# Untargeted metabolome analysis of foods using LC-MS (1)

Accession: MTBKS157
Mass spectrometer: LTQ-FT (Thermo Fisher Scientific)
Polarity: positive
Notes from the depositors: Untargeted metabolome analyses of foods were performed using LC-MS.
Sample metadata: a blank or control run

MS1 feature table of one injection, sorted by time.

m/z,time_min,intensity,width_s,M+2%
690.546,51.09,2.9e3,8,-
249.206,51.12,3.3e3,19,-
613.851,51.16,2.9e3,21,-
394.626,51.16,2.4e3,8,-
613.862,51.19,5.4e3,8,-
552.478,51.19,3.3e3,8,-
424.985,51.19,2.6e3,8,-
198.185,51.26,2.6e3,19,-
552.453,51.30,4.0e3,29,-
424.970,51.30,3.7e3,42,-
690.568,51.33,5.5e3,14,-
552.459,51.33,3.4e3,14,-
394.615,51.33,3.0e3,37,-
920.739,51.33,2.5e3,47,-
460.377,51.36,2.3e3,35,-
424.965,51.40,2.8e3,14,-
613.815,51.53,5.4e3,14,-
249.206,51.53,3.6e3,43,-
552.440,51.53,3.4e3,18,-
424.957,51.53,3.1e3,14,-
460.368,51.53,2.4e3,16,-
502.220,51.53,2.3e3,18,-
394.606,51.57,2.3e3,33,-
613.833,51.81,5.9e3,16,-
552.451,51.81,3.7e3,14,-
424.964,51.81,3.1e3,12,-
424.974,51.88,3.2e3,13,-
198.185,51.88,3.0e3,29,-
460.388,51.88,2.6e3,19,-
920.760,51.88,2.3e3,10,-
690.579,51.95,5.9e3,21,-
789.228,51.95,4.2e3,14,-
394.624,51.95,3.3e3,17,-
1381.103,51.95,2.9e3,21,-
690.571,52.02,5.8e3,33,-
613.841,52.02,5.6e3,12,-
552.461,52.02,3.9e3,25,-
613.860,52.02,2.9e3,8,-
502.238,52.02,2.3e3,17,-
690.558,52.08,5.8e3,10,-
789.205,52.08,4.2e3,12,-
460.382,52.08,2.6e3,70,-
613.818,52.15,5.8e3,8,-
552.439,52.15,4.2e3,28,-
394.602,52.15,3.1e3,30,-
460.368,52.15,2.7e3,28,-
198.185,52.15,2.5e3,44,-
690.547,52.29,5.7e3,19,-
789.167,52.33,2.9e3,9,-
690.531,52.37,5.7e3,13,-
613.808,52.37,5.4e3,13,-
249.206,52.37,3.8e3,27,-
424.950,52.37,2.8e3,19,-
394.597,52.37,2.5e3,21,-
394.593,52.37,2.3e3,15,-
789.177,52.40,4.4e3,15,-
613.822,52.47,5.3e3,19,-
249.205,52.47,2.5e3,6,-
613.830,52.54,5.8e3,19,-
266.232,52.54,2.5e3,71,-
198.185,52.54,2.5e3,65,-
325.210,52.54,2.3e3,28,-
789.193,52.58,4.8e3,39,-
394.607,52.58,3.6e3,46,-
424.961,52.58,3.4e3,22,-
1104.856,52.58,2.5e3,21,-
460.373,52.62,2.6e3,45,-
920.723,52.62,2.3e3,39,-
552.451,52.68,3.7e3,19,-
613.850,52.72,4.0e3,18,-
690.538,52.82,5.8e3,12,-
552.459,52.85,3.5e3,24,-
249.206,52.85,3.4e3,14,-
424.971,52.85,2.7e3,24,-
198.185,52.88,2.6e3,34,-
552.425,52.91,4.2e3,15,-
424.944,52.91,3.2e3,14,-
394.591,52.91,2.9e3,14,-
424.950,52.95,2.3e3,18,-
613.814,52.98,5.9e3,22,-
266.232,52.98,2.7e3,37,-
690.544,53.01,5.9e3,11,-
613.821,53.01,5.7e3,19,-
1104.839,53.01,2.4e3,23,-
502.218,53.01,2.3e3,23,-
424.954,53.04,3.7e3,27,-
1381.028,53.04,3.3e3,18,-
394.600,53.04,3.3e3,27,-
460.366,53.04,2.4e3,19,-
613.848,53.10,5.3e3,16,-
552.434,53.14,3.9e3,27,-
920.737,53.21,2.4e3,16,-
690.587,53.24,4.8e3,21,-
613.857,53.24,4.5e3,19,-
249.206,53.27,3.3e3,19,-
266.232,53.27,2.4e3,16,-
552.442,53.31,4.0e3,26,-
690.523,53.38,3.8e3,11,-
789.197,53.42,4.3e3,21,-
394.608,53.45,3.2e3,25,-
460.376,53.45,2.4e3,23,-
552.449,53.48,4.0e3,10,-
1381.060,53.48,3.2e3,19,-
424.965,53.51,3.0e3,33,-
266.232,53.51,2.6e3,15,-
613.844,53.55,5.2e3,13,-
424.972,53.55,2.5e3,32,-
325.210,53.58,2.7e3,30,-
789.209,53.69,4.3e3,32,-
552.453,53.69,3.8e3,30,-
424.967,53.69,2.9e3,32,-
920.734,53.69,2.6e3,28,-
613.814,53.77,3.7e3,21,-
789.221,53.84,3.2e3,15,-
519.960,53.84,2.7e3,274,-
552.463,53.84,2.7e3,24,-
690.529,53.95,4.1e3,17,-
249.206,53.98,3.4e3,32,-
690.543,54.05,5.9e3,21,-
613.818,54.05,5.7e3,21,-
552.437,54.05,3.8e3,19,-
424.954,54.05,2.9e3,45,-
502.218,54.05,2.3e3,39,-
920.714,54.05,2.3e3,34,-
1381.041,54.09,2.9e3,34,-
198.185,54.12,2.8e3,79,-
552.425,54.15,3.4e3,17,-
613.798,54.19,3.5e3,10,-
613.787,54.19,2.9e3,13,-
249.206,54.26,3.5e3,54,-
424.973,54.30,3.5e3,33,-
502.240,54.30,2.3e3,39,-
789.230,54.37,3.1e3,17,-
613.847,54.44,5.8e3,26,-
552.463,54.44,3.9e3,20,-
394.619,54.44,3.3e3,16,-
460.388,54.44,2.4e3,18,-
1104.867,54.48,2.4e3,40,-
690.561,54.52,5.1e3,27,-
552.454,54.52,3.3e3,24,-
394.616,54.60,2.5e3,52,-
198.185,54.63,3.0e3,30,-
789.200,54.67,4.3e3,27,-
394.611,54.67,3.0e3,36,-
424.966,54.67,2.8e3,36,-
325.210,54.67,2.7e3,24,-
1381.065,54.74,3.2e3,44,-
460.371,54.74,2.6e3,15,-
690.553,54.78,5.9e3,18,-
613.831,54.78,5.8e3,33,-
325.210,54.82,2.4e3,32,-
394.606,54.85,3.1e3,33,-
690.531,54.89,4.3e3,6,-
613.808,54.89,3.8e3,6,-
613.794,54.92,5.1e3,15,-
690.516,54.92,5.1e3,19,-
424.954,54.95,3.2e3,15,-
460.366,54.95,2.7e3,13,-
613.818,54.99,5.6e3,15,-
1381.032,54.99,3.2e3,23,-
920.710,54.99,2.7e3,23,-
394.600,54.99,2.6e3,19,-
266.232,54.99,2.4e3,26,-
502.217,54.99,2.3e3,15,-
460.358,55.06,2.5e3,31,-
424.947,55.09,3.0e3,18,-
249.206,55.16,3.5e3,41,-
690.523,55.20,5.0e3,32,-
613.791,55.27,4.7e3,11,-
198.185,55.27,2.9e3,30,-
424.936,55.27,2.8e3,28,-
394.586,55.27,2.7e3,11,-
460.350,55.30,2.3e3,26,-
613.800,55.34,5.3e3,32,-
424.940,55.34,3.3e3,22,-
394.590,55.34,3.2e3,43,-
266.232,55.34,2.7e3,41,-
789.187,55.41,4.6e3,81,-
552.435,55.41,4.2e3,33,-
460.365,55.41,2.3e3,33,-
394.600,55.56,3.2e3,33,-
502.217,55.59,2.4e3,58,-
613.829,55.74,5.9e3,15,-
690.559,55.74,5.9e3,18,-
552.450,55.74,3.9e3,18,-
789.208,55.74,3.9e3,18,-
424.966,55.74,3.3e3,11,-
394.614,55.74,3.2e3,11,-
424.962,55.78,2.8e3,26,-
394.608,55.78,2.8e3,20,-
1104.845,55.78,2.6e3,43,-
266.232,55.78,2.6e3,51,-
460.374,55.78,2.3e3,11,-
552.441,55.81,3.8e3,17,-
920.713,55.81,2.5e3,55,-
424.954,55.88,2.9e3,50,-
613.819,55.92,5.9e3,47,-
690.524,55.95,5.8e3,13,-
613.802,55.95,5.4e3,13,-
789.169,55.95,4.7e3,23,-
